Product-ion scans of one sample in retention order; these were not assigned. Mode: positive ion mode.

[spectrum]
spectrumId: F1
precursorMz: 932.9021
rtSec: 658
mass/charge, Rel. Int.
633.5820, 999
659.5984, 933
577.5190, 718
605.5507, 266
631.5665, 260
551.5028, 118
603.5338, 104
915.8346, 94
88.1125, 59

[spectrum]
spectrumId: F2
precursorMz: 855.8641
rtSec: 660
mass/charge, Rel. Int.
782.7706, 999
599.5025, 348
716.7263, 297
853.0319, 219
577.5218, 211
573.4883, 188
853.1221, 155
551.5076, 131

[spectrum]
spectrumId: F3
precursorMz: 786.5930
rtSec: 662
mass/charge, Rel. Int.
786.5997, 999
184.0720, 123
601.5220, 14
207.9963, 7

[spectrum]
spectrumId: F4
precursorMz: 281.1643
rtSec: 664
mass/charge, Rel. Int.
151.0277, 999
150.0261, 848
149.0224, 473
281.1640, 228
207.0905, 174
206.0871, 80
122.0329, 41

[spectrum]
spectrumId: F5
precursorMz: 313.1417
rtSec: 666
mass/charge, Rel. Int.
149.0223, 999
91.0533, 632
205.0840, 284
296.2281, 101
269.0358, 72
239.0714, 72
121.0312, 70
102.1296, 59
296.1657, 55

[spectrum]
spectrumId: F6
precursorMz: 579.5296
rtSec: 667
mass/charge, Rel. Int.
301.1402, 999
579.5324, 647

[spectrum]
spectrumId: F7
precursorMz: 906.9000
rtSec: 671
mass/charge, Rel. Int.
617.5856, 999
633.6376, 554
607.6213, 493
607.5607, 380
579.5896, 351
605.5484, 344
59.0626, 252
606.5549, 198
633.5781, 167
889.8716, 144
553.5734, 137
567.5589, 122
577.5186, 105
889.9108, 81
604.5292, 68
631.5630, 68
553.5958, 66
618.5817, 64
551.5096, 62
603.5310, 61
361.3548, 43
621.5981, 42

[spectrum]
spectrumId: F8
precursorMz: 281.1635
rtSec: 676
mass/charge, Rel. Int.
151.0276, 999
150.0258, 850
149.0222, 518
281.1625, 175
207.0912, 159
206.0882, 71
121.0287, 42
122.0308, 41

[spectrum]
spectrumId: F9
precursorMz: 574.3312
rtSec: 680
mass/charge, Rel. Int.
279.1583, 999
149.0219, 495
205.0845, 356

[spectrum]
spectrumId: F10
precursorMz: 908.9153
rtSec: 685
mass/charge, Rel. Int.
908.9032, 999
619.6016, 469
609.6433, 300
593.5722, 82
635.6562, 51
897.8206, 49
891.8840, 44
553.5750, 44
620.6111, 44
579.6017, 39
635.6239, 37
891.9120, 29
626.5201, 21

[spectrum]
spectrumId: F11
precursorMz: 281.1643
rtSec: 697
mass/charge, Rel. Int.
151.0278, 999
150.0260, 829
149.0228, 561
281.1653, 242
207.0915, 178
206.0891, 78

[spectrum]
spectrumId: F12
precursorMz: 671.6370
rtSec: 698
mass/charge, Rel. Int.
671.6433, 999
551.5020, 167
573.4832, 159
393.2966, 51
635.6030, 22
123.1162, 22
635.0938, 21
636.6045, 11
669.4960, 10
301.1415, 9
669.9814, 9
415.2330, 7

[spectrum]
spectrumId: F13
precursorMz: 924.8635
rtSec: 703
mass/charge, Rel. Int.
924.8591, 999
651.6028, 447
625.5929, 139
369.3511, 96
577.5222, 27
625.5171, 23

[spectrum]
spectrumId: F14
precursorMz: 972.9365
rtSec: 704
mass/charge, Rel. Int.
972.9338, 999
673.6489, 401
699.6674, 221
955.8949, 66
955.9301, 51
847.5380, 38
675.6534, 37
603.5422, 32
647.6332, 27
577.5128, 24
937.7299, 23
577.5399, 22
955.9894, 22
589.5493, 22
671.6353, 22
650.6599, 20
629.5466, 18
587.5084, 17

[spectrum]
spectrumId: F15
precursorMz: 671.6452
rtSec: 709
mass/charge, Rel. Int.
671.6455, 999
573.4839, 171
551.5030, 114
393.2972, 60
635.0970, 26
635.6070, 21
123.1158, 19
301.1435, 9
635.1307, 9
415.2153, 7
669.5009, 7

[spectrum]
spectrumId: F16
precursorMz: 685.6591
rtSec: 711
mass/charge, Rel. Int.
685.6592, 999
391.2852, 61
649.1215, 29
123.1173, 21
468.4100, 21
440.3802, 20
149.0218, 16
279.1571, 13
649.6198, 12
668.5656, 10
683.4634, 7
439.3658, 6
467.4123, 6
587.4952, 6
587.5132, 6
341.0314, 6

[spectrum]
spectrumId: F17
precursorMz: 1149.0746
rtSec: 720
mass/charge, Rel. Int.
1149.0746, 999
889.7859, 398
875.8036, 251
577.5158, 179
537.5226, 163
849.7841, 150
563.5375, 76
551.5021, 75
1132.0477, 68
863.7715, 40

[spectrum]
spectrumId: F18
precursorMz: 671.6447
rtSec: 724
mass/charge, Rel. Int.
671.6429, 999
573.4861, 87
551.5039, 73
393.2980, 37
635.0997, 27
635.6063, 19
123.1159, 17
669.4941, 6

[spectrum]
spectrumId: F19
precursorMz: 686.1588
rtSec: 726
mass/charge, Rel. Int.
391.2838, 999
686.1634, 839
279.1592, 335
149.0225, 246
205.0853, 82
167.0323, 59

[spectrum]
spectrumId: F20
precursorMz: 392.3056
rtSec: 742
mass/charge, Rel. Int.
149.0224, 999
150.0258, 500
167.0330, 128
280.1617, 77
168.0364, 65
279.1584, 43

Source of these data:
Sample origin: Mus musculus
This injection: treatment: palmitate + oleate; method: QTOF positive mode; genotype: wild type; material: macrophages
Dataset: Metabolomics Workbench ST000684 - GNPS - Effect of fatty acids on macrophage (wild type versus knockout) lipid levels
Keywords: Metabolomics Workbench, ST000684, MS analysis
